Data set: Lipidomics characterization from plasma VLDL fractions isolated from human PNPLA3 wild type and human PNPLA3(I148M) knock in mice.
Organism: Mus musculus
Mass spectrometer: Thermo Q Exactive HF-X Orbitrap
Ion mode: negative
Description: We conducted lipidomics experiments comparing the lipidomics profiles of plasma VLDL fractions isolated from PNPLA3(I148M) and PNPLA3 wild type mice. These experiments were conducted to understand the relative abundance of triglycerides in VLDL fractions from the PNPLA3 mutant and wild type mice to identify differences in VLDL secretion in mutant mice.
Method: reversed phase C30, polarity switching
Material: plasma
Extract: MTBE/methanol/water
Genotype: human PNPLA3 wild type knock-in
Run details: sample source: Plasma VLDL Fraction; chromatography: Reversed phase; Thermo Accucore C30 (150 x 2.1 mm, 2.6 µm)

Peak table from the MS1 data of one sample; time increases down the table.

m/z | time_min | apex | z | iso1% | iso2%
368.8896 | 22.00 | 1.1e5 | - | - | -
727.6013 | 22.00 | 1.0e5 | - | - | -
219.1095 | 22.00 | 9.6e4 | - | - | -
425.4005 | 22.02 | 3.1e5 | - | - | -
621.6199 | 22.02 | 2.7e5 | - | - | -
321.9441 | 22.02 | 2.6e5 | - | - | -
731.6232 | 22.02 | 2.5e5 | - | - | -
551.5414 | 22.02 | 2.2e5 | - | - | -
386.1298 | 22.02 | 2.1e5 | - | - | -
265.9508 | 22.02 | 1.9e5 | - | - | -
651.6309 | 22.02 | 1.7e5 | - | - | -
650.6551 | 22.02 | 1.5e5 | - | - | -
280.0827 | 22.02 | 1.3e5 | - | - | -
364.8780 | 22.02 | 1.3e5 | - | - | -
385.1348 | 22.02 | 1.2e5 | - | - | -
293.1026 | 22.02 | 1.2e5 | - | - | -
414.9849 | 22.02 | 1.2e5 | - | - | -
294.0976 | 22.02 | 1.2e5 | - | - | -
470.9727 | 22.02 | 1.2e5 | - | - | -
457.9196 | 22.02 | 9.7e4 | - | - | -
427.1067 | 22.02 | 8.2e4 | - | - | -
297.1531 | 22.02 | 7.9e4 | - | - | -
442.8944 | 22.03 | 3.1e5 | - | - | -
735.5823 | 22.03 | 2.6e5 | - | - | -
635.6357 | 22.03 | 2.5e5 | - | - | -
523.5102 | 22.03 | 2.4e5 | - | - | -
467.9482 | 22.03 | 2.3e5 | - | - | -
421.9424 | 22.03 | 2.1e5 | - | - | -
343.9258 | 22.03 | 1.4e5 | - | - | -
744.5994 | 22.03 | 1.4e5 | - | - | -
691.6984 | 22.03 | 1.1e5 | - | - | -
578.8693 | 22.05 | 1.3e5 | - | - | -
286.1161 | 22.05 | 1.2e5 | - | - | -
469.9136 | 22.05 | 1.0e5 | - | - | -
710.6506 | 22.05 | 1.0e5 | - | - | -
588.8351 | 22.05 | 8.6e4 | - | - | -
612.5640 | 22.06 | 2.6e5 | - | - | -
249.1495 | 22.06 | 1.9e5 | - | - | -
536.8640 | 22.06 | 1.7e5 | - | - | -
262.9894 | 22.06 | 1.5e5 | - | - | -
597.5458 | 22.06 | 1.4e5 | - | - | -
372.1263 | 22.06 | 1.2e5 | - | - | -
492.8560 | 22.06 | 1.1e5 | - | - | -
653.6086 | 22.06 | 1.1e5 | - | - | -
556.8714 | 22.06 | 9.5e4 | - | - | -
269.1400 | 22.06 | 9.3e4 | - | - | -
514.4544 | 22.06 | 8.6e4 | - | - | -
247.7946 | 22.06 | 8.2e4 | - | - | -
667.6245 | 22.07 | 3.0e5 | 1 | 60 | -
248.9492 | 22.07 | 2.9e5 | - | - | -
471.4045 | 22.07 | 1.4e5 | - | - | -
212.9107 | 22.07 | 1.4e5 | - | - | -
514.9217 | 22.07 | 1.3e5 | - | - | -
719.5872 | 22.07 | 1.2e5 | - | - | -
835.8118 | 22.07 | 1.0e5 | - | - | -
557.5022 | 22.07 | 8.8e4 | - | - | -
723.6867 | 22.11 | 2.1e5 | - | - | -
529.4727 | 22.11 | 8.4e4 | - | - | -
688.9583 | 22.12 | 3.0e5 | - | - | -
229.0493 | 22.12 | 1.1e5 | - | - | -
426.9851 | 22.12 | 9.3e4 | - | - | -
202.9178 | 22.12 | 8.4e4 | - | - | -
506.8720 | 22.13 | 9.5e4 | - | - | -
342.0532 | 22.13 | 8.5e4 | - | - | -
470.9132 | 22.13 | 7.3e4 | - | - | -
797.6035 | 22.15 | 2.0e5 | - | - | -
690.9554 | 22.15 | 1.7e5 | - | - | -
249.0100 | 22.15 | 1.2e5 | - | - | -
752.7207 | 22.15 | 8.6e4 | - | - | -
814.6019 | 22.18 | 1.5e5 | - | - | -
724.6904 | 22.18 | 1.3e5 | - | - | -
247.0939 | 22.18 | 1.1e5 | - | - | -
494.9706 | 22.18 | 7.8e4 | - | - | -
793.6304 | 22.20 | 1.4e5 | - | - | -
572.8875 | 22.20 | 9.0e4 | - | - | -
230.0414 | 22.20 | 8.1e4 | - | - | -
543.0273 | 22.21 | 2.8e5 | - | - | -
486.4235 | 22.21 | 1.1e5 | - | - | -
807.7812 | 22.21 | 7.5e4 | - | - | -
248.7302 | 22.22 | 1.5e5 | - | - | -
346.8723 | 22.24 | 1.5e5 | - | - | -
300.9762 | 22.24 | 1.0e5 | - | - | -
544.9671 | 22.24 | 1.0e5 | - | - | -
224.9125 | 22.25 | 1.8e5 | - | - | -
751.7179 | 22.25 | 1.4e5 | - | - | -
513.4515 | 22.27 | 3.0e5 | - | - | -
640.5957 | 22.27 | 2.9e5 | - | - | -
584.5328 | 22.27 | 2.8e5 | - | - | -
482.9575 | 22.27 | 1.9e5 | - | - | -
486.9518 | 22.27 | 8.9e4 | - | - | -
550.8801 | 22.28 | 2.2e5 | - | - | -
540.8583 | 22.28 | 1.8e5 | - | - | -
249.1192 | 22.28 | 1.0e5 | - | - | -
262.9894 | 22.28 | 1.0e5 | - | - | -
469.9139 | 22.28 | 8.9e4 | - | - | -
1029.8739 | 22.28 | 8.8e4 | - | - | -
274.9767 | 22.28 | 8.6e4 | - | - | -
621.6199 | 22.30 | 2.7e5 | 1 | 46 | -
292.0904 | 22.30 | 2.5e5 | - | - | -
510.8820 | 22.30 | 1.8e5 | - | - | -
737.5817 | 22.30 | 1.5e5 | - | - | -
248.8301 | 22.30 | 1.3e5 | - | - | -
552.5450 | 22.30 | 1.3e5 | - | - | -
383.3534 | 22.30 | 1.3e5 | - | - | -
294.0977 | 22.30 | 1.2e5 | - | - | -
466.9445 | 22.30 | 1.1e5 | - | - | -
384.9212 | 22.30 | 9.8e4 | - | - | -
341.1586 | 22.30 | 9.1e4 | - | - | -
663.6671 | 22.31 | 2.5e5 | - | - | -
537.5260 | 22.31 | 2.4e5 | - | - | -
421.9423 | 22.31 | 2.1e5 | - | - | -
623.5994 | 22.31 | 1.8e5 | - | - | -
565.5572 | 22.31 | 1.8e5 | 1 | 54 | -
293.1027 | 22.31 | 1.7e5 | - | - | -
376.9040 | 22.31 | 1.6e5 | - | - | -
535.9353 | 22.31 | 1.6e5 | - | - | -
719.5867 | 22.31 | 1.6e5 | - | - | -
468.8974 | 22.31 | 1.6e5 | - | - | -
315.1424 | 22.31 | 1.6e5 | - | - | -
444.8917 | 22.31 | 1.5e5 | - | - | -
277.0714 | 22.31 | 1.4e5 | - | - | -
454.4356 | 22.31 | 1.4e5 | - | - | -
213.0990 | 22.31 | 1.4e5 | - | - | -
514.8938 | 22.31 | 1.3e5 | - | - | -
652.6345 | 22.31 | 1.2e5 | - | - | -
336.9421 | 22.31 | 1.2e5 | - | - | -
246.1210 | 22.31 | 1.1e5 | - | - | -
489.9301 | 22.31 | 1.1e5 | - | - | -
496.4826 | 22.31 | 1.1e5 | - | - | -
761.7765 | 22.31 | 1.1e5 | - | - | -
266.9105 | 22.31 | 1.0e5 | - | - | -
587.4723 | 22.31 | 1.0e5 | - | - | -
497.4585 | 22.31 | 1.0e5 | - | - | -
316.0771 | 22.31 | 8.5e4 | - | - | -
294.9531 | 22.33 | 3.1e5 | - | - | -
402.9852 | 22.33 | 3.0e5 | - | - | -
523.5101 | 22.33 | 2.7e5 | 1 | 56 | -
357.1529 | 22.33 | 2.2e5 | - | - | -
357.0777 | 22.33 | 2.1e5 | - | - | -
402.8852 | 22.33 | 2.0e5 | - | - | -
325.1845 | 22.33 | 2.0e5 | - | - | -
401.9259 | 22.33 | 1.8e5 | - | - | -
240.9288 | 22.33 | 1.5e5 | - | - | -
357.2311 | 22.33 | 1.5e5 | - | - | -
538.9605 | 22.33 | 1.5e5 | - | - | -
400.9094 | 22.33 | 1.4e5 | - | - | -
315.1035 | 22.33 | 1.3e5 | - | - | -
608.6075 | 22.33 | 1.3e5 | - | - | -
351.1196 | 22.33 | 1.2e5 | - | - | -
295.0161 | 22.33 | 1.2e5 | - | - | -
536.8852 | 22.33 | 1.1e5 | - | - | -
375.1644 | 22.33 | 9.4e4 | - | - | -
588.8355 | 22.33 | 9.3e4 | - | - | -
300.0817 | 22.34 | 2.8e5 | - | - | -
218.0779 | 22.34 | 2.7e5 | - | - | -
334.9978 | 22.34 | 2.7e5 | - | - | -
267.0102 | 22.34 | 2.3e5 | - | - | -
470.9728 | 22.34 | 1.9e5 | - | - | -
208.0492 | 22.34 | 1.9e5 | - | - | -
227.0283 | 22.34 | 1.8e5 | - | - | -
386.1297 | 22.34 | 1.8e5 | - | - | -
539.5055 | 22.34 | 1.7e5 | - | - | -
265.9508 | 22.34 | 1.6e5 | - | - | -
332.9223 | 22.34 | 1.6e5 | - | - | -
375.1525 | 22.34 | 1.5e5 | - | - | -
705.7138 | 22.34 | 1.5e5 | - | - | -
291.0867 | 22.34 | 1.5e5 | - | - | -
372.1267 | 22.34 | 1.5e5 | - | - | -
356.1445 | 22.34 | 1.5e5 | - | - | -
255.1100 | 22.34 | 1.4e5 | - | - | -
385.1348 | 22.34 | 1.4e5 | - | - | -
365.1349 | 22.34 | 1.4e5 | - | - | -
482.4665 | 22.34 | 1.3e5 | - | - | -
298.8876 | 22.34 | 9.7e4 | - | - | -
209.9265 | 22.34 | 8.8e4 | - | - | -
371.9016 | 22.35 | 3.2e5 | - | - | -
367.9070 | 22.35 | 3.1e5 | - | - | -
1028.8703 | 22.35 | 2.7e5 | - | - | -
226.9657 | 22.35 | 2.5e5 | - | - | -
593.5887 | 22.35 | 2.4e5 | - | - | -
327.0926 | 22.35 | 2.2e5 | - | - | -
308.9165 | 22.35 | 2.2e5 | - | - | -
414.1248 | 22.35 | 2.2e5 | - | - | -
439.8892 | 22.35 | 2.2e5 | - | - | -
253.0888 | 22.35 | 2.1e5 | - | - | -
362.9416 | 22.35 | 2.1e5 | - | - | -
225.8970 | 22.35 | 1.9e5 | - | - | -
404.9295 | 22.35 | 1.7e5 | - | - | -
650.6549 | 22.35 | 1.7e5 | - | - | -
276.1036 | 22.35 | 1.5e5 | - | - | -
258.1212 | 22.35 | 1.3e5 | - | - | -
345.1032 | 22.35 | 1.3e5 | - | - | -
507.8767 | 22.35 | 1.3e5 | - | - | -
503.8824 | 22.35 | 1.2e5 | - | - | -
403.1590 | 22.35 | 1.2e5 | - | - | -
404.8822 | 22.35 | 1.2e5 | - | - | -
300.1316 | 22.35 | 1.2e5 | - | - | -
384.1144 | 22.35 | 1.2e5 | - | - | -
253.9563 | 22.35 | 1.2e5 | - | - | -
719.7299 | 22.35 | 1.1e5 | - | - | -
